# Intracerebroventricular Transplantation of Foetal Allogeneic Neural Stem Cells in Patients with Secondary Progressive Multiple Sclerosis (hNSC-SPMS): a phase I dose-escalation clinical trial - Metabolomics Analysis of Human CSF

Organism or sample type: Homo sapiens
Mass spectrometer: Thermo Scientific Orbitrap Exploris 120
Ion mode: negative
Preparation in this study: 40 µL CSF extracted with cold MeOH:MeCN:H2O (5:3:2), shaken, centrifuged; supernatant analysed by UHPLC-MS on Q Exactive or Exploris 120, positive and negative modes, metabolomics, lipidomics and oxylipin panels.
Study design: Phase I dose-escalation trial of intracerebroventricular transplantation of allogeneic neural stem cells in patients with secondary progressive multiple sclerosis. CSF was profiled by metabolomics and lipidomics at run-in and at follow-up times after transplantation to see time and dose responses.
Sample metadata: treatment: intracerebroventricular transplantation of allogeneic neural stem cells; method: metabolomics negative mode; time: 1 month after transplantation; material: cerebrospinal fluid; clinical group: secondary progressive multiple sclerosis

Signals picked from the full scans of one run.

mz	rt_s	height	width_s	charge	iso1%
840.699	50	7.5e4	1	-	-
758.753	50	7.2e4	2	-	-
800.764	50	7.0e4	2	-	-
142.975	50	6.8e4	1	-	-
774.727	50	6.8e4	2	-	-
162.960	50	1.1e6	4	-	-
310.935	50	1.1e6	3	-	-
376.907	50	7.4e5	2	-	-
416.899	50	5.2e5	2	-	-
244.963	50	5.1e5	2	-	-
220.945	50	4.3e5	4	-	-
188.939	50	4.1e5	4	-	-
304.940	50	2.6e5	4	-	-
506.832	50	1.9e5	2	-	-
328.901	50	1.8e5	3	-	-
392.881	50	1.7e5	3	-	-
440.861	50	1.6e5	2	-	-
368.893	50	1.5e5	3	-	-
444.894	50	1.2e5	2	-	-
450.897	50	1.1e5	3	-	-
312.914	50	9.9e4	2	-	-
516.868	50	9.5e4	2	-	-
540.830	50	7.9e4	2	-	-
367.882	50	7.4e4	2	-	-
346.929	50	7.2e4	3	-	-
856.729	50	6.9e4	1	-	-
522.806	50	6.7e4	1	-	-
228.932	51	9.0e5	3	-	-
286.916	51	3.6e5	3	-	-
268.924	51	2.7e5	3	-	-
294.904	51	2.4e5	3	-	-
206.950	51	1.7e5	3	-	-
410.904	51	1.3e5	3	-	-
156.965	51	1.2e5	6	-	-
94.925	51	1.1e5	11	-	-
244.906	51	1.9e5	3	-	-
178.934	51	1.3e5	5	-	-
350.870	51	1.1e5	2	-	-
138.999	51	9.4e4	4	-	-
198.963	51	8.5e4	3	-	-
262.929	51	3.4e5	4	-	-
180.926	51	2.9e5	4	-	-
122.968	51	2.5e5	4	-	-
286.890	51	1.4e5	3	-	-
246.898	51	1.2e5	3	-	-
264.926	51	1.1e5	4	-	-
416.842	51	8.0e4	2	-	-
166.957	51	7.2e4	4	-	-
306.937	51	7.1e4	3	-	-
278.903	51	6.6e4	3	-	-
330.898	51	6.4e4	2	-	-
222.937	51	4.2e5	5	-	-
140.978	51	1.3e5	4	-	-
182.923	51	1.0e5	4	-	-
220.919	51	9.5e4	3	-	-
76.959	51	8.6e4	6	-	-
74.962	52	2.1e5	5	-	-
92.928	52	1.6e5	8	-	-
184.968	52	8.1e4	4	-	-
224.934	52	1.4e5	5	-	-
148.044	52	6.5e4	2	-	-
151.026	53	2.1e5	2	-	-
93.021	53	1.3e5	1	-	-
262.070	54	2.2e5	1	-	-
202.049	54	1.2e5	1	-	-
135.031	54	9.9e4	1	-	-
284.052	54	8.3e4	1	-	-
203.050	54	6.9e4	1	-	-
243.062	54	5.5e5	1	-	-
131.071	54	2.1e5	1	-	-
279.039	54	2.0e5	1	-	-
136.892	54	1.8e5	16	-	-
135.895	54	7.2e4	12	-	-
281.036	54	6.5e4	1	-	-
212.090	54	4.5e5	2	1	10
170.080	54	2.4e5	2	-	-
241.012	54	1.6e5	2	-	-
198.075	54	6.6e4	2	-	-
101.061	54	1.0e5	72	-	-
203.023	54	9.3e4	2	-	-
252.083	54	8.6e4	2	-	-
188.046	54	7.8e4	2	-	-
91.022	55	2.0e5	2	-	-
96.970	55	1.9e5	25	-	-
134.895	55	4.7e5	16	-	-
121.030	55	7.5e4	51	-	-
91.022	56	1.9e5	56	-	-
96.960	57	1.6e5	9	-	-
93.021	57	1.2e5	5	-	-
193.963	58	1.1e5	8	-	-
194.906	58	3.1e5	11	-	-
117.004	58	8.4e4	12	1	16
193.963	60	1.2e5	14	-	-
93.021	61	1.3e5	6	-	-
126.965	61	5.1e5	9	-	-
71.014	61	1.0e5	64	-	-
267.073	62	6.9e4	2	-	-
192.965	62	6.7e4	21	-	-
87.009	63	1.0e5	2	-	-
94.925	63	1.2e5	14	-	-
